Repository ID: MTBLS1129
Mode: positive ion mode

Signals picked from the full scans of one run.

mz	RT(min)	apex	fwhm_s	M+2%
151.036	7.01	5.1e3	17	-
475.280	7.02	4.0e3	5	-
806.561	7.02	8.5e3	3	-
411.762	7.02	6.9e3	2	-
550.387	7.02	6.0e3	3	-
399.216	7.02	5.9e3	2	-
583.266	7.02	5.7e3	3	-
867.542	7.02	5.4e3	2	-
572.366	7.02	5.3e3	2	-
448.288	7.02	4.7e3	3	-
832.578	7.02	4.4e3	3	-
804.548	7.02	4.2e3	2	-
893.558	7.02	4.0e3	2	-
258.130	7.02	3.5e3	4	-
766.570	7.02	3.1e3	2	-
589.178	7.02	2.9e3	3	-
311.603	7.02	2.8e3	3	-
834.598	7.02	2.7e3	3	-
495.237	7.02	2.7e3	3	-
269.643	7.03	1.9e4	3	-
518.253	7.03	1.4e4	3	-
279.092	7.03	1.0e4	30	-
588.255	7.03	8.3e3	3	-
302.616	7.03	5.9e3	3	-
529.253	7.03	5.7e3	3	-
421.271	7.03	5.2e3	4	-
512.281	7.03	4.7e3	2	-
493.808	7.03	4.6e3	2	-
760.925	7.03	4.2e3	2	-
705.578	7.03	4.1e3	10	-
605.249	7.03	3.7e3	3	-
530.256	7.03	3.6e3	3	-
577.247	7.03	3.3e3	3	-
798.537	7.03	3.1e3	7	-
622.197	7.03	2.7e3	3	-
310.310	7.03	1.9e4	4	-
480.404	7.03	1.4e4	3	-
963.636	7.03	1.4e4	2	13
504.534	7.03	1.3e4	2	-
273.163	7.03	8.5e3	4	-
500.244	7.03	8.2e3	4	-
290.139	7.03	7.2e3	4	-
520.771	7.03	6.4e3	3	-
483.945	7.03	6.3e3	2	-
985.607	7.03	6.2e3	3	-
705.587	7.03	4.1e3	6	-
279.612	7.03	4.1e3	3	-
464.536	7.03	4.0e3	2	-
273.166	7.04	8.3e3	3	-
271.984	7.04	3.6e3	3	-
252.649	7.04	3.0e3	2	-
443.252	7.04	2.7e3	4	-
781.948	7.04	4.0e3	3	-
550.284	7.04	4.0e3	3	-
514.331	7.05	1.4e4	3	-
541.293	7.05	9.7e3	3	-
531.308	7.05	9.4e3	3	-
533.307	7.05	6.2e3	2	-
500.799	7.05	4.0e3	3	-
491.794	7.05	2.7e3	3	-
794.992	7.05	5.2e3	2	-
177.956	7.05	3.6e3	6	-
445.793	7.05	2.7e3	3	-
530.378	7.06	2.0e4	3	-
805.025	7.06	1.4e4	3	-
526.173	7.06	1.3e4	2	-
294.188	7.06	1.1e4	3	-
808.025	7.06	8.4e3	2	-
303.192	7.06	7.9e3	4	-
273.674	7.06	6.8e3	3	-
283.661	7.06	5.2e3	3	-
283.179	7.06	5.2e3	3	-
546.899	7.06	5.0e3	2	-
528.918	7.06	4.8e3	1	-
375.214	7.06	4.0e3	3	-
510.772	7.06	3.2e3	3	-
839.519	7.06	3.1e3	2	-
847.510	7.06	3.0e3	2	-
552.331	7.06	1.6e4	3	-
626.303	7.06	1.2e4	4	24
535.356	7.06	1.2e4	3	-
184.073	7.06	1.1e4	4	-
646.278	7.06	1.1e4	4	30
311.164	7.06	8.9e3	4	-
332.627	7.06	8.4e3	5	-
291.646	7.06	5.7e3	4	-
312.160	7.06	4.1e3	4	-
571.304	7.06	4.1e3	3	-
333.623	7.06	3.8e3	4	-
580.290	7.06	3.7e3	3	-
299.655	7.06	3.4e3	4	-
797.033	7.06	3.3e3	2	-
388.205	7.06	3.3e3	6	-
619.293	7.06	3.2e3	3	-
314.030	7.06	3.1e3	3	-
604.306	7.06	2.8e3	3	-
323.638	7.07	1.9e4	4	-
625.312	7.07	1.7e4	4	-
554.333	7.07	1.4e4	3	-
592.346	7.07	1.2e4	4	20
630.304	7.07	7.6e3	4	-
315.649	7.07	7.1e3	4	-
585.831	7.07	4.3e3	3	-
272.659	7.07	3.1e3	4	-
604.313	7.07	2.9e3	3	-
563.819	7.07	2.8e3	3	-
614.336	7.07	1.3e4	3	-
370.366	7.07	1.1e4	4	-
615.348	7.07	3.6e3	1	-
512.417	7.07	3.2e3	4	-
332.132	7.07	2.9e3	4	-
693.293	7.07	2.7e3	4	-
600.403	7.08	7.6e3	3	-
622.386	7.08	3.1e3	3	-
735.417	7.08	3.9e3	3	-
468.442	7.10	9.8e3	3	-
429.319	7.10	3.7e3	3	-
232.890	7.11	2.9e3	22	-
450.292	7.11	3.6e3	5	-
184.004	7.12	4.8e3	6	-
396.384	7.12	4.4e3	3	-
530.321	7.13	7.7e3	3	-
341.266	7.13	7.7e3	2	-
385.290	7.13	4.8e3	2	-
239.969	7.13	3.8e3	2	-
297.240	7.13	4.5e3	4	-
133.064	7.13	3.7e3	81	-
367.321	7.13	2.7e3	4	-
487.237	7.15	1.5e4	3	-
441.237	7.15	8.5e3	3	-
367.196	7.15	7.6e3	3	-
311.255	7.15	1.8e4	3	-
184.113	7.15	1.3e4	3	-
329.269	7.15	1.2e4	3	-
237.219	7.15	1.2e4	3	-
550.628	7.15	6.9e3	2	-
351.251	7.15	5.6e3	3	-
219.210	7.15	4.8e3	3	-
303.658	7.15	3.3e3	3	-
430.209	7.15	3.2e3	3	-
204.625	7.15	2.7e3	3	-
334.204	7.15	2.7e3	3	-
634.340	7.16	7.4e3	3	-
397.245	7.16	2.9e3	3	-
472.365	7.16	3.1e3	16	-
400.271	7.17	3.3e3	10	-
273.917	7.18	3.5e3	10	-
337.104	7.18	3.0e3	12	-
488.357	7.19	2.0e4	8	-
186.981	7.19	4.2e3	30	-
239.966	7.19	3.6e3	3	-
398.760	7.19	3.2e3	35	-
485.116	7.19	2.9e3	2	-
564.262	7.19	5.3e3	7	-
548.295	7.20	8.8e3	9	-
282.635	7.20	4.5e3	8	-
508.306	7.20	5.5e3	1	-
359.150	7.21	2.0e4	3	-
325.203	7.21	9.9e3	3	-
409.165	7.21	6.5e3	3	-
347.195	7.21	6.0e3	3	-
471.139	7.21	4.2e3	3	-
427.309	7.21	3.5e3	3	-
326.202	7.21	3.0e3	3	-
327.202	7.21	2.8e3	4	-
285.221	7.21	1.2e4	3	-
267.210	7.21	4.1e3	3	-
197.172	7.22	1.2e4	298	-
422.727	7.22	3.2e3	2	-
751.393	7.22	1.7e4	3	14
253.652	7.22	6.9e3	2	-
798.535	7.22	4.7e3	4	-
867.542	7.22	4.7e3	4	-
392.288	7.22	4.2e3	3	-
300.289	7.22	4.1e3	3	-
259.170	7.22	3.4e3	2	-
766.569	7.22	3.2e3	4	53
461.234	7.23	2.0e4	3	-
522.247	7.23	1.6e4	3	44
263.237	7.23	1.5e4	3	-
466.832	7.23	1.4e4	2	-
485.301	7.23	1.4e4	3	-
445.269	7.23	1.2e4	3	-
484.251	7.23	9.1e3	3	-
253.649	7.23	7.3e3	4	-
534.303	7.23	5.7e3	3	27
502.261	7.23	5.6e3	3	-
450.332	7.23	4.8e3	2	-
261.650	7.23	4.7e3	3	-
893.554	7.23	3.4e3	4	-
824.552	7.23	2.7e3	6	-
337.274	7.24	2.0e4	3	-
439.236	7.24	9.3e3	3	-
355.283	7.24	9.3e3	3	-
312.326	7.24	6.5e3	3	-
245.227	7.24	6.3e3	3	-
429.781	7.24	6.3e3	3	-
448.318	7.24	6.0e3	3	-
377.266	7.24	5.2e3	3	-
567.269	7.24	4.9e3	4	-
261.646	7.24	4.2e3	4	-
969.595	7.24	3.8e3	2	28
265.166	7.24	3.2e3	3	-
392.294	7.24	4.6e3	3	-
530.358	7.25	8.2e3	3	-
733.399	7.25	9.0e3	2	-
379.283	7.26	1.5e4	3	-
209.120	7.26	6.2e3	3	-
274.673	7.26	5.6e3	4	-
463.242	7.26	4.5e3	2	-
401.266	7.26	1.4e4	3	-
485.112	7.27	1.9e4	3	25
388.391	7.27	5.6e3	3	-
445.121	7.27	3.0e3	3	-
301.202	7.29	4.3e3	3	-
427.302	7.29	4.0e3	6	-
385.164	7.29	3.8e3	3	-
335.152	7.29	1.2e4	3	39
399.769	7.29	7.4e3	38	-
217.107	7.29	5.6e3	5	-
371.766	7.30	4.9e3	63	-
201.975	7.30	3.1e3	30	-
751.409	7.31	1.0e4	2	-
482.416	7.32	1.5e4	3	-
514.328	7.32	6.5e3	3	-
319.196	7.33	1.8e4	3	-
423.259	7.33	1.2e4	3	-
456.227	7.33	1.0e4	3	-
393.230	7.33	9.3e3	3	-
189.131	7.33	8.8e3	3	-
206.107	7.33	7.4e3	3	-
507.217	7.33	5.2e3	3	-
360.222	7.33	4.7e3	3	-
523.184	7.33	4.5e3	3	-
366.268	7.33	3.9e3	2	-
539.160	7.33	3.8e3	3	81
207.105	7.33	2.9e3	3	-
551.397	7.33	2.7e3	3	-
411.202	7.34	6.2e3	3	-
548.403	7.34	4.8e3	3	-
536.406	7.34	4.7e3	3	-
461.216	7.34	4.0e3	3	-
576.909	7.34	3.7e3	3	-
479.186	7.34	2.8e3	3	-
280.098	7.34	2.7e3	4	-
399.262	7.35	3.2e3	11	-
427.286	7.35	1.5e4	2	-
686.503	7.35	3.2e3	3	-
311.255	7.37	3.1e3	6	-
326.305	7.37	6.5e3	4	-
229.142	7.37	4.5e3	4	-
340.394	7.37	4.3e3	4	-
642.477	7.37	4.0e3	3	-
538.343	7.37	3.2e3	19	-
184.986	7.38	1.0e4	30	-
362.237	7.39	3.3e3	26	-
145.954	7.39	2.9e3	30	-
217.104	7.40	6.9e3	25	-
472.363	7.40	3.9e3	12	-
305.247	7.40	3.6e3	2	-
598.453	7.40	3.4e3	3	-
143.959	7.40	6.6e3	21	-
735.415	7.41	1.6e4	3	10
337.105	7.41	3.1e3	17	-
516.383	7.41	2.9e3	8	-
217.107	7.41	6.7e3	3	-
496.339	7.41	4.7e3	3	-
751.394	7.41	3.4e3	3	-
559.383	7.41	3.1e3	15	-
149.082	7.42	3.8e3	30	-
400.271	7.42	3.2e3	6	-
478.327	7.42	6.0e3	28	-
514.327	7.42	4.5e3	4	-
504.345	7.42	3.8e3	16	-
538.386	7.43	1.0e4	3	-
560.370	7.44	4.5e3	3	-
308.190	7.44	4.4e3	3	-
515.358	7.44	3.3e3	72	-
326.164	7.44	2.9e3	2	-
247.167	7.44	2.7e3	5	-
452.172	7.46	3.9e3	3	-
536.411	7.46	3.5e3	3	-
269.227	7.46	2.9e3	3	-
435.180	7.47	1.3e4	4	-
293.225	7.47	9.3e3	3	-
518.364	7.47	7.6e3	3	-
766.569	7.47	6.8e3	3	-
717.414	7.47	6.6e3	2	-
735.393	7.47	5.7e3	2	46
247.170	7.47	3.8e3	1	-
389.180	7.47	3.6e3	2	-
382.165	7.47	3.5e3	3	-
259.170	7.47	3.5e3	3	-
383.167	7.47	3.3e3	2	-
453.154	7.47	4.2e3	3	-
515.127	7.47	2.8e3	4	-
419.204	7.47	2.8e3	4	-
798.536	7.48	5.2e3	8	-
354.287	7.48	3.7e3	25	-
497.152	7.48	3.0e3	4	-
480.344	7.48	2.7e3	4	-
305.248	7.48	1.9e4	3	-
427.303	7.48	4.7e3	7	-
562.424	7.48	4.3e3	4	-
679.417	7.49	3.9e3	2	-
256.266	7.50	1.0e4	2	-
565.312	7.50	6.0e3	12	-
217.107	7.50	6.3e3	4	-
123.091	7.50	3.5e3	8	-
255.946	7.51	5.5e3	1	-
310.310	7.51	5.4e3	3	-
319.196	7.51	4.0e3	1	-
343.286	7.51	1.0e4	20	-
623.314	7.52	1.4e4	12	-
256.263	7.52	1.3e4	4	-
125.086	7.52	6.7e3	38	-
546.487	7.52	4.0e3	8	-
824.551	7.52	2.9e3	9	-
583.323	7.52	1.1e4	10	-
427.284	7.52	1.1e4	2	-
166.107	7.52	3.2e3	22	-
645.301	7.52	2.7e3	8	-
341.305	7.53	9.3e3	12	-
309.243	7.53	4.0e3	2	-
381.300	7.54	5.6e3	3	-
378.298	7.54	5.2e3	9	-
403.283	7.54	4.5e3	3	-
639.283	7.54	2.9e3	10	-
255.232	7.54	4.6e3	3	-
352.178	7.55	1.8e4	3	42
311.151	7.55	1.7e4	3	37
219.210	7.55	1.2e4	3	-
334.205	7.55	7.7e3	3	-
318.227	7.55	5.8e3	3	-
293.179	7.55	5.7e3	3	-
407.260	7.55	2.8e3	4	-
796.546	7.56	2.2e4	2	-
755.494	7.56	5.7e3	2	-
742.778	7.56	4.1e3	1	-
359.241	7.56	3.3e3	17	-
368.199	7.56	1.7e4	3	-
455.181	7.56	1.6e4	2	-
721.190	7.56	1.4e4	2	-
714.737	7.56	1.1e4	2	-
377.185	7.56	9.3e3	2	-
159.076	7.56	8.9e3	3	-
473.416	7.56	7.0e3	1	-
753.359	7.56	6.2e3	2	-
804.400	7.56	6.1e3	3	-
325.138	7.56	5.7e3	3	-
378.185	7.56	4.5e3	2	-
529.255	7.56	4.2e3	2	-
360.211	7.56	3.9e3	2	-
365.162	7.58	6.9e3	4	-
717.683	7.58	6.1e3	1	-
358.166	7.58	4.7e3	3	-
121.101	7.58	3.0e3	3	-
346.277	7.58	3.0e3	2	-
601.520	7.58	2.9e3	26	-
386.257	7.58	2.7e3	3	-
669.417	7.59	2.2e4	4	9
235.169	7.59	2.0e4	3	-
118.066	7.59	1.7e4	1	-
259.170	7.59	1.3e4	2	-
627.533	7.59	1.2e4	31	20
207.137	7.59	1.0e4	3	-
794.598	7.59	9.0e3	6	-
605.550	7.59	8.1e3	37	-
802.535	7.59	7.9e3	2	-
603.533	7.59	7.9e3	24	-
813.683	7.59	6.1e3	10	28
245.227	7.59	5.7e3	3	-
359.166	7.59	5.5e3	3	-
203.180	7.59	5.1e3	3	-
128.061	7.59	4.9e3	3	-
223.170	7.59	4.9e3	3	-
770.599	7.59	4.8e3	3	-
793.549	7.59	4.6e3	3	-
115.055	7.59	4.2e3	3	-
249.185	7.59	4.0e3	3	-
135.117	7.59	3.9e3	3	-
703.846	7.59	3.9e3	2	-
740.551	7.59	3.7e3	2	-
177.164	7.59	3.6e3	3	-
653.437	7.59	3.4e3	3	-
171.117	7.59	3.2e3	2	-
191.179	7.59	3.1e3	3	-
575.503	7.59	2.8e3	33	-
175.147	7.59	2.7e3	3	-
850.552	7.59	2.2e4	3	-
687.389	7.59	1.8e4	3	43
744.581	7.59	1.2e4	10	-
184.073	7.59	1.2e4	59	-
876.567	7.59	8.4e3	3	21
812.610	7.59	8.3e3	40	-
675.431	7.59	7.6e3	3	-
417.198	7.59	7.2e3	3	-
734.567	7.59	6.8e3	10	-
848.539	7.59	5.9e3	4	-
755.371	7.59	5.5e3	3	83
